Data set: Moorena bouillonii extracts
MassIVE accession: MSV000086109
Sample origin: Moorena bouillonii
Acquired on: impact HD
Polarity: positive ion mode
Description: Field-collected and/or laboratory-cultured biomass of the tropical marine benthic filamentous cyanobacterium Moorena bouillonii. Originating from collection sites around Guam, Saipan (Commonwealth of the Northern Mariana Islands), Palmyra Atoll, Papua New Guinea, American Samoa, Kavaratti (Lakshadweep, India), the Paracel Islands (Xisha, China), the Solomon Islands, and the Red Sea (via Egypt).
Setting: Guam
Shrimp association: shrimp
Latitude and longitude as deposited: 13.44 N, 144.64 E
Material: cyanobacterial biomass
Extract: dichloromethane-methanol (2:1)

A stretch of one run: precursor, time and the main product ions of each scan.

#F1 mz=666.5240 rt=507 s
107.0587 (6), 109.0734 (6), 121.0744 (7), 123.0917 (4), 128.0813 (3), 135.0934 (4), 163.1263 (4), 191.1626 (4), 219.1573 (27), 220.1605 (6), 250.2014 (32), 251.2065 (7), 283.2522 (38), 284.2530 (7), 286.1783 (5), 309.1755 (4), 311.2847 (42), 312.2887 (7), 344.2338 (6), 364.3102 (3), 380.2095 (100), 381.2165 (13), 398.2235 (3), 416.1880 (45), 417.1942 (5), 564.4913 (8), 630.4439 (6), 632.4703 (5), 634.4473 (5), 663.4979 (4), 663.5322 (5), 663.5812 (5), 664.4762 (3), 664.5344 (8), 664.5804 (6), 666.5308 (8)

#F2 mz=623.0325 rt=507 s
289.9320 (7), 329.9474 (4), 331.9423 (12), 333.9392 (5), 351.9536 (13), 352.9325 (4), 353.9497 (4), 373.9536 (5), 393.9673 (16), 395.9645 (5), 413.9709 (17), 415.9640 (11), 455.9824 (19), 475.9901 (13), 477.9835 (30), 540.0023 (94), 541.0062 (16), 558.0161 (35), 592.4326 (6), 619.5305 (7), 620.4655 (5), 620.5367 (38), 621.4058 (4), 623.0316 (100)

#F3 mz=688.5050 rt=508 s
105.0418 (3), 120.0159 (2), 138.0291 (1), 239.0801 (1), 268.1685 (1), 308.1639 (2), 310.1625 (1), 334.1709 (2), 342.0109 (1), 357.0560 (1), 359.0203 (2), 360.0183 (2), 361.0188 (2), 378.1602 (1), 392.1907 (31), 393.1954 (6), 394.1862 (8), 394.3578 (1), 395.1930 (2), 414.1363 (1), 416.1386 (1), 430.0815 (2), 431.0821 (2), 616.4314 (1), 650.3956 (1), 652.4045 (4), 653.4088 (1), 654.4056 (2), 655.4236 (1), 685.4361 (4), 685.5807 (2), 686.3708 (2), 686.4380 (3), 686.5411 (2), 686.6080 (13), 688.5050 (100)

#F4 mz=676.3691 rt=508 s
105.0419 (2), 380.2084 (7), 381.2132 (10), 382.2063 (20), 383.2103 (13), 384.2076 (4), 418.1846 (11), 419.1862 (10), 420.1837 (8), 421.1883 (3), 587.5026 (5), 598.3738 (2), 602.4158 (15), 603.4245 (5), 604.4129 (5), 638.3933 (100), 639.3972 (45), 640.3914 (67), 641.3939 (31), 642.3898 (19), 643.3866 (5), 673.4250 (6), 673.4960 (2), 673.5983 (10), 674.3689 (62), 674.5249 (5), 674.5998 (10), 676.3671 (57)

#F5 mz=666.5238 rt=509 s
107.0582 (8), 109.0720 (6), 121.0749 (12), 128.0825 (6), 142.0970 (5), 163.1264 (8), 191.1603 (8), 219.1577 (23), 220.1594 (4), 250.2019 (35), 251.2071 (6), 283.2509 (44), 284.2533 (11), 311.2836 (54), 312.2890 (8), 344.2270 (4), 364.3132 (4), 380.2111 (100), 381.2122 (11), 398.2225 (5), 416.1877 (52), 417.1871 (5), 564.4888 (8), 565.4929 (3), 566.4822 (5), 628.3990 (4), 630.4455 (10), 631.4535 (6), 632.4487 (6), 634.4390 (5), 663.4695 (4), 663.5360 (10), 663.5800 (8), 664.4565 (6), 664.5362 (11), 666.5282 (13)

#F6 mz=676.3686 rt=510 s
105.0405 (2), 380.2106 (5), 381.2162 (9), 382.2084 (17), 383.2119 (12), 384.2062 (2), 418.1848 (9), 419.1872 (8), 420.1825 (7), 587.5040 (2), 596.3836 (2), 598.3896 (2), 602.4153 (14), 603.4168 (5), 604.4094 (5), 638.3929 (100), 639.3960 (44), 640.3901 (60), 641.3920 (27), 642.3917 (18), 643.3882 (5), 672.5929 (2), 673.4458 (5), 673.5187 (3), 673.5954 (7), 674.3704 (56), 674.6001 (9), 676.3674 (49)

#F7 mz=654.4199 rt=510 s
283.2514 (7), 297.2665 (2), 311.2848 (3), 344.1805 (2), 380.1755 (21), 381.1777 (5), 382.1738 (7), 416.1508 (3), 576.4306 (3), 582.4673 (5), 616.4321 (25), 617.4355 (12), 618.4465 (100), 619.4499 (44), 620.4441 (36), 621.4496 (11), 622.4504 (3), 651.4628 (3), 651.5501 (5), 652.4096 (21), 652.5164 (4), 652.5585 (4), 652.5865 (4), 654.4230 (50)

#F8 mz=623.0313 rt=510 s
186.9464 (5), 248.9666 (5), 269.9222 (6), 274.9184 (6), 283.2504 (6), 289.9311 (8), 290.9146 (6), 331.9417 (11), 351.9489 (8), 353.9505 (4), 373.9568 (7), 391.9673 (6), 393.9641 (23), 413.9680 (11), 415.9677 (12), 455.9854 (13), 457.9662 (5), 475.9929 (19), 477.9861 (34), 478.9836 (5), 540.0050 (100), 541.0126 (12), 558.0140 (34), 619.5155 (7), 620.4146 (5), 620.5405 (45), 621.4739 (7), 623.0320 (96)

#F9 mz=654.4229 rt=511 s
154.0088 (2), 283.2505 (3), 311.2828 (2), 380.1744 (14), 381.1778 (3), 382.1714 (5), 576.4344 (3), 582.4677 (5), 616.4308 (16), 617.4325 (7), 618.4467 (100), 619.4505 (43), 620.4446 (37), 621.4468 (12), 622.4479 (2), 651.5740 (3), 652.4062 (9), 652.5637 (3), 654.4226 (51)

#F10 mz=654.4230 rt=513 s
380.1739 (7), 382.1712 (3), 582.4735 (4), 616.4296 (9), 617.4337 (4), 618.4477 (100), 619.4492 (42), 620.4460 (38), 621.4474 (10), 622.4540 (2), 652.4105 (4), 652.5652 (2), 654.4240 (43)

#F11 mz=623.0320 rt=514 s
105.0417 (4), 269.9235 (3), 287.9402 (4), 289.9323 (6), 291.9336 (4), 331.9421 (9), 333.9396 (5), 351.9493 (9), 353.9494 (5), 371.9667 (4), 393.9650 (17), 413.9698 (11), 415.9649 (12), 416.9505 (5), 455.9838 (16), 457.9785 (7), 475.9889 (16), 477.9831 (27), 478.9866 (4), 540.0043 (100), 541.0081 (11), 558.0158 (26), 559.0283 (4), 619.5260 (7), 620.5391 (34), 623.0320 (77)

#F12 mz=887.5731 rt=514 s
516.2473 (2), 539.2397 (20), 549.2544 (3), 575.2755 (2), 591.2587 (3), 592.2627 (2), 593.2733 (3), 594.2332 (2), 607.2563 (3), 608.2587 (2), 609.2693 (10), 610.2720 (2), 611.2526 (3), 614.2523 (2), 615.2507 (5), 827.5428 (3), 828.5491 (2), 885.5538 (6), 887.5732 (100)

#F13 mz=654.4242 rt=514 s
380.1736 (6), 382.1725 (2), 576.4398 (2), 582.4708 (3), 616.4332 (6), 617.4366 (2), 618.4476 (100), 619.4513 (46), 620.4461 (41), 621.4493 (11), 652.4083 (4), 654.4237 (44)

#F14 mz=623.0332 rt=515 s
125.9659 (6), 269.9257 (7), 283.2485 (6), 287.9378 (5), 289.9319 (4), 291.9254 (5), 292.9110 (5), 331.9449 (7), 351.9490 (8), 353.9504 (6), 393.9636 (24), 395.9607 (4), 413.9733 (10), 415.9695 (12), 455.9828 (18), 457.9731 (5), 475.9893 (22), 477.9865 (28), 478.9865 (7), 540.0040 (100), 541.0067 (12), 558.0148 (25), 619.5374 (6), 619.5825 (6), 620.3832 (4), 620.4564 (4), 620.5402 (48), 621.4164 (6), 623.0315 (88)

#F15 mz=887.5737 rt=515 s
539.2418 (17), 540.2447 (1), 547.2851 (2), 575.2654 (5), 576.2676 (4), 583.2402 (2), 591.2587 (4), 592.2587 (2), 593.2715 (2), 607.2558 (2), 609.2669 (5), 611.2345 (2), 615.2701 (4), 656.4690 (2), 827.5635 (2), 828.5500 (2), 829.5658 (2), 855.5491 (2), 869.5581 (2), 884.5577 (2), 885.5487 (5), 885.6165 (2), 887.5724 (100)

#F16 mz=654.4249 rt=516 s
380.1752 (5), 576.4376 (2), 582.4697 (4), 616.4327 (3), 618.4479 (100), 619.4517 (44), 620.4456 (37), 621.4487 (12), 652.4089 (2), 654.4248 (45)

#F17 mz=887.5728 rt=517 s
459.2285 (1), 515.2447 (3), 539.2417 (6), 575.2698 (5), 576.2665 (1), 591.2648 (2), 592.2717 (1), 593.2660 (3), 607.2583 (4), 608.2669 (1), 609.2800 (3), 611.2359 (2), 611.2815 (2), 615.2639 (4), 827.5556 (2), 828.5659 (1), 870.5878 (1), 884.5403 (1), 885.5536 (11), 887.5727 (100)

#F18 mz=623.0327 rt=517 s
105.0395 (5), 289.9313 (4), 331.9419 (15), 351.9513 (8), 373.9610 (7), 393.9632 (17), 413.9669 (12), 415.9673 (11), 455.9828 (15), 457.9812 (7), 475.9925 (16), 477.9859 (32), 478.9830 (6), 540.0036 (85), 541.0066 (15), 558.0170 (32), 620.5410 (27), 623.0330 (100)

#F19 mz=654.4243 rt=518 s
380.1740 (3), 576.4343 (2), 582.4686 (4), 616.4327 (3), 618.4470 (100), 619.4512 (44), 620.4457 (38), 621.4500 (9), 622.4468 (2), 652.4066 (2), 654.4237 (43)

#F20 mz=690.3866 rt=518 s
334.1715 (3), 339.1314 (2), 346.1324 (2), 394.3709 (2), 416.1479 (3), 601.5150 (7), 612.4026 (3), 616.4356 (13), 617.4363 (8), 618.4348 (6), 619.4271 (4), 627.4948 (2), 650.3934 (3), 651.3899 (4), 652.4090 (100), 653.4123 (44), 654.4088 (80), 655.4075 (31), 656.4086 (16), 657.4089 (8), 670.5042 (2), 686.6126 (3), 687.3670 (2), 687.4475 (4), 687.5011 (5), 687.5533 (7), 687.6136 (17), 688.3848 (79), 688.4998 (8), 688.5804 (11), 688.6202 (18), 690.3828 (75)

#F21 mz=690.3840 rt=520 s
311.2888 (2), 334.1672 (4), 374.1160 (3), 380.1735 (2), 414.1389 (4), 416.1330 (2), 574.4171 (3), 601.5216 (4), 602.5223 (2), 610.4017 (3), 616.4298 (13), 617.4429 (3), 618.4275 (7), 619.5287 (2), 652.4100 (100), 653.4141 (45), 654.4068 (72), 655.4072 (30), 656.4088 (11), 657.4053 (3), 658.4151 (2), 686.6121 (4), 687.4794 (2), 687.5496 (6), 687.6134 (13), 688.3858 (62), 688.5310 (5), 688.6226 (15), 690.3834 (66)

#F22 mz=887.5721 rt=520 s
515.2420 (4), 539.2395 (7), 575.2659 (14), 576.2676 (4), 577.2646 (2), 591.2515 (2), 592.2638 (2), 593.2319 (7), 594.2445 (3), 607.2654 (2), 609.2671 (5), 610.2719 (2), 611.2501 (4), 612.2482 (3), 615.2462 (2), 651.3137 (2), 825.5348 (1), 827.5530 (3), 828.5419 (1), 869.5637 (2), 884.5486 (2), 885.5553 (30), 887.5709 (100)

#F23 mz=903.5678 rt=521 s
460.2256 (7), 515.2476 (10), 519.2343 (14), 520.2427 (20), 531.2401 (15), 532.2344 (11), 547.2677 (10), 548.2771 (8), 559.2317 (14), 563.2670 (17), 564.2698 (6), 567.2142 (18), 568.2195 (7), 575.2672 (37), 576.2635 (15), 591.2585 (100), 592.2629 (45), 593.2695 (8), 606.2852 (44), 607.2802 (17), 622.2761 (9), 623.2860 (44), 624.2922 (18), 625.2700 (7), 626.2242 (15), 627.2352 (28), 628.2361 (10), 629.2396 (7), 661.3023 (38), 662.3035 (21), 869.5585 (14), 870.5618 (8), 885.5558 (6), 886.5561 (9), 901.5760 (31), 903.5695 (75)

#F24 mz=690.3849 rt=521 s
105.0415 (2), 334.1701 (3), 601.5218 (4), 616.4327 (14), 617.4302 (6), 618.4250 (4), 652.4067 (100), 653.4108 (41), 654.4069 (69), 655.4109 (22), 656.4065 (13), 657.4102 (4), 686.6085 (5), 687.3725 (2), 687.4733 (4), 687.5297 (4), 687.6095 (12), 688.3861 (59), 688.5609 (5), 688.6155 (14), 690.3851 (59)

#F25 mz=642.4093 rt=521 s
105.0415 (6), 255.2186 (5), 283.2512 (24), 284.2553 (5), 311.2807 (8), 380.1698 (2), 394.3384 (5), 568.4548 (3), 604.4304 (100), 605.4351 (38), 606.4362 (51), 607.4418 (16), 608.4429 (13), 609.4526 (4), 639.3821 (2), 639.5326 (6), 640.4102 (38), 640.4944 (13), 640.5890 (11), 642.4107 (30)

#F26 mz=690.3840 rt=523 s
105.0412 (3), 113.0014 (3), 334.1723 (4), 610.3946 (2), 616.4329 (12), 617.4326 (5), 618.4235 (5), 651.3888 (2), 652.4092 (100), 653.4135 (44), 654.4062 (65), 655.4106 (27), 656.4014 (13), 657.4051 (6), 686.6047 (5), 687.4305 (2), 687.5239 (5), 687.6111 (13), 688.3854 (54), 688.5048 (4), 688.5642 (6), 688.6157 (16), 690.3829 (57)

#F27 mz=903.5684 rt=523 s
515.2440 (6), 519.2388 (4), 520.2463 (18), 521.2455 (4), 531.2361 (13), 547.2668 (11), 548.2732 (5), 559.2335 (10), 563.2648 (21), 564.2701 (6), 575.2618 (24), 576.2693 (12), 589.2447 (4), 591.2588 (100), 592.2647 (37), 593.2653 (17), 606.2825 (25), 607.2728 (12), 608.2579 (11), 622.2756 (10), 623.2859 (48), 624.2841 (20), 625.2701 (11), 626.2634 (5), 627.2414 (6), 661.3028 (16), 662.3045 (10), 869.5596 (13), 870.5598 (10), 871.5724 (6), 883.5450 (4), 886.5579 (7), 887.5630 (4), 900.5619 (4), 901.5842 (41), 903.5698 (56)

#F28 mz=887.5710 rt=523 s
473.2248 (2), 515.2432 (4), 516.2395 (3), 539.2414 (7), 575.2639 (17), 576.2717 (9), 593.2362 (3), 593.2728 (5), 594.2491 (2), 607.2546 (3), 607.3017 (2), 608.2648 (1), 609.2686 (3), 610.2705 (2), 611.2488 (3), 614.2490 (2), 615.2553 (3), 651.3160 (3), 825.5400 (2), 827.5437 (2), 869.5580 (2), 870.5735 (2), 884.5731 (2), 885.5591 (68), 887.5699 (100)

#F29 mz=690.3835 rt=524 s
105.0428 (4), 111.0903 (2), 166.1020 (3), 378.1620 (2), 602.5286 (3), 610.4001 (3), 616.4340 (15), 617.4371 (5), 618.4333 (8), 619.4333 (3), 652.4095 (100), 653.4119 (39), 654.4059 (83), 655.4095 (33), 656.3991 (13), 657.4094 (4), 686.6107 (4), 687.3787 (2), 687.4738 (3), 687.5450 (7), 687.6091 (14), 688.3862 (78), 688.6236 (17), 690.3827 (63)

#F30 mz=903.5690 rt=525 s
515.2417 (6), 519.2374 (6), 520.2442 (13), 521.2498 (5), 531.2344 (12), 532.2399 (4), 547.2675 (9), 548.2752 (7), 549.2739 (4), 559.2347 (9), 563.2626 (15), 564.2656 (9), 575.2641 (32), 576.2643 (12), 577.2740 (4), 590.2529 (5), 591.2609 (100), 592.2640 (35), 593.2697 (14), 594.2742 (4), 606.2794 (27), 607.2563 (24), 608.2578 (10), 622.2769 (16), 623.2870 (40), 624.2903 (17), 625.2687 (13), 626.2778 (6), 661.3035 (26), 662.3060 (10), 869.5659 (13), 870.5630 (11), 885.5619 (4), 886.5695 (7), 901.5840 (39), 903.5679 (42)
